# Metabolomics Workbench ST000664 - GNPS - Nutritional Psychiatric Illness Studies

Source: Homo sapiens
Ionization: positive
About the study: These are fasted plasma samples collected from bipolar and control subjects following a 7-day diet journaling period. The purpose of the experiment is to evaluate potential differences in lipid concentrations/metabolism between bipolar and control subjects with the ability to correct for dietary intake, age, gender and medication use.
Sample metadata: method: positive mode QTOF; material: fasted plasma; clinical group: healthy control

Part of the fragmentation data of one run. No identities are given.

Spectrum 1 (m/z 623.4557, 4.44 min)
59.0624 13
195.0313 5
233.0724 1
311.2306 1
343.2243 2
371.0446 3
371.0706 3
517.2160 2
528.2240 1
545.2919 3
563.2172 3
563.2909 1
563.4065 4
585.3765 3
588.4418 4
623.4504 100

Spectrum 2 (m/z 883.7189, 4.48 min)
175.1328 8
233.1749 6
291.2156 5
599.4358 100
866.6928 32
883.7165 79

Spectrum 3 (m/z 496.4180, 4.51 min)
89.0630 5
104.1085 6
124.9995 5
133.0860 11
177.1109 12
184.0742 30
283.1763 50
375.9882 4
391.3273 4
414.2699 6
414.2900 6
419.3564 9
437.3238 11
440.2026 7
461.3660 8
479.3929 28
487.7861 4
496.4206 100

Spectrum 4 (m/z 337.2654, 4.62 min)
59.0614 26
201.0459 24
232.9833 9
277.0303 22
279.0907 100
337.2617 17

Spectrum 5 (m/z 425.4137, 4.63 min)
88.0770 100
172.9805 10
240.1487 11
351.2509 18
369.2392 23
407.2569 20
408.3414 15

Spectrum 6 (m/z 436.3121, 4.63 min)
98.9755 3
149.0242 4
374.2740 9
376.2861 50
392.2832 2
394.2992 16
419.3107 4
436.3082 100

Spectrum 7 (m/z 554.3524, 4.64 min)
217.0181 100
355.0681 6
360.3165 6
371.1036 10
554.3525 25

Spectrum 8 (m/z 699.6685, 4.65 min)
360.3217 59
361.3261 100
362.3299 56

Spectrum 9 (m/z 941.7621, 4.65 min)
175.1329 7
233.1758 5
291.2197 4
349.2542 5
657.4759 100
924.7375 26
941.7585 80

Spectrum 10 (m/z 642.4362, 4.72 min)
119.0855 24
385.2947 6
487.3370 5
505.3512 8
625.4064 100
642.4342 45

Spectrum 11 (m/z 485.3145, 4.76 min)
351.2574 100
369.2694 21
425.2960 13
485.3163 89

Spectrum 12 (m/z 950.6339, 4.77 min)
259.1695 12
527.2991 2
543.2991 4
599.3579 4
621.3102 9
638.3364 2
691.3478 7
709.3611 13
747.4040 5
765.4197 12
803.4807 7
821.4846 14
841.5287 2
859.5471 3
877.5472 3
897.5842 2
915.6008 4
950.6370 100

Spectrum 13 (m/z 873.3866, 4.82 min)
59.0629 11
195.0354 28
253.0891 94
679.3638 100
873.3951 11

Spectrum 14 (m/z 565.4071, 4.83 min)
215.1425 4
223.0513 24
271.2053 7
279.1140 15
335.1776 11
397.0587 8
413.3247 7
431.3365 5
453.1240 25
509.1836 100

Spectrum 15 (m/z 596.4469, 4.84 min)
109.1042 7
151.0750 36
161.1314 6
180.0869 7
397.3853 8
398.3859 35
399.3885 54
417.3766 75
483.3845 7
543.4916 7
561.5070 7
596.4475 100

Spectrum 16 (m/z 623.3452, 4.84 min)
223.0518 14
224.0557 10
271.2047 6
272.2088 8
279.1137 9
280.1189 12
281.1216 6
335.1768 8
336.1809 11
337.1845 9
453.1211 6
454.1259 19
455.1289 20
509.1860 7
510.1891 49
511.1913 100
566.2510 19
567.2545 72

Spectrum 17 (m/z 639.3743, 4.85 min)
223.0522 6
272.2095 5
279.1152 7
280.1183 5
335.1778 7
336.1813 9
453.1228 8
454.1265 11
509.1852 19
510.1880 35
565.2485 8
566.2505 38
621.3101 5
622.3115 100

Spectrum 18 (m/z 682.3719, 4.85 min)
59.0628 5
454.1313 5
509.1898 7
510.1867 18
565.2478 5
566.2510 17
621.3093 18
622.3123 96
682.3680 100

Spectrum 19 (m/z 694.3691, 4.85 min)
509.1871 16
565.2475 9
579.5344 22
621.3096 100
694.3599 17

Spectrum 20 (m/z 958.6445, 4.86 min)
338.3402 5
509.1812 9
565.2520 11
621.3096 100
958.6484 55

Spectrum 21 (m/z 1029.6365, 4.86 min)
621.3138 45
622.2887 8
622.3157 48
638.3038 4
638.3377 27
639.3397 15
643.2957 100
1029.6367 43

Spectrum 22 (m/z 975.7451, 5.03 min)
691.4636 74
958.7243 34
975.7476 100

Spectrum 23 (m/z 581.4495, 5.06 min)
59.0620 16
184.0685 2
195.0346 8
283.2559 2
387.3485 4
419.3879 7
496.3462 4
505.3768 4
521.2460 2
521.4318 13
527.4835 2
528.4934 10
545.4824 13
546.4069 6
546.4927 21
546.5143 8
564.5003 12
581.4520 100

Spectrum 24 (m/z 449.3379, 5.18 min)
59.0624 100
195.0379 10
197.0334 4
254.0930 16
391.0813 8

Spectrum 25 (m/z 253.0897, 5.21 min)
59.0633 40
116.9683 69
134.9788 6
195.0368 100
253.0929 9

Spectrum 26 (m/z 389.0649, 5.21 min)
116.9679 29
134.9790 5
195.0360 100
371.0521 24
389.0666 7

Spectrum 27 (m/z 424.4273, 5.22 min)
59.0631 79
89.0640 3
149.0233 4
165.0937 4
239.1436 11
364.1897 9
407.3384 24
424.4227 100

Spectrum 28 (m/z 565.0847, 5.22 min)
195.0350 29
268.9513 5
310.9970 7
329.0068 14
371.0541 100
565.0804 11

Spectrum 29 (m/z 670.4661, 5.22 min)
119.0849 16
239.2332 26
367.2775 6
385.2927 51
481.4056 4
501.3573 29
501.3738 11
519.3699 79
533.3537 7
653.3625 12
653.4371 100
670.4630 43

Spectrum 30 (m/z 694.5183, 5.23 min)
184.0797 1
236.2479 2
280.2598 4
448.7895 3
458.4206 4
474.4712 13
492.4737 12
579.5320 35
624.4111 2
628.4210 2
654.4317 2
664.9747 4
665.0068 1
677.4140 2
677.4451 2
692.7841 1
694.5164 100
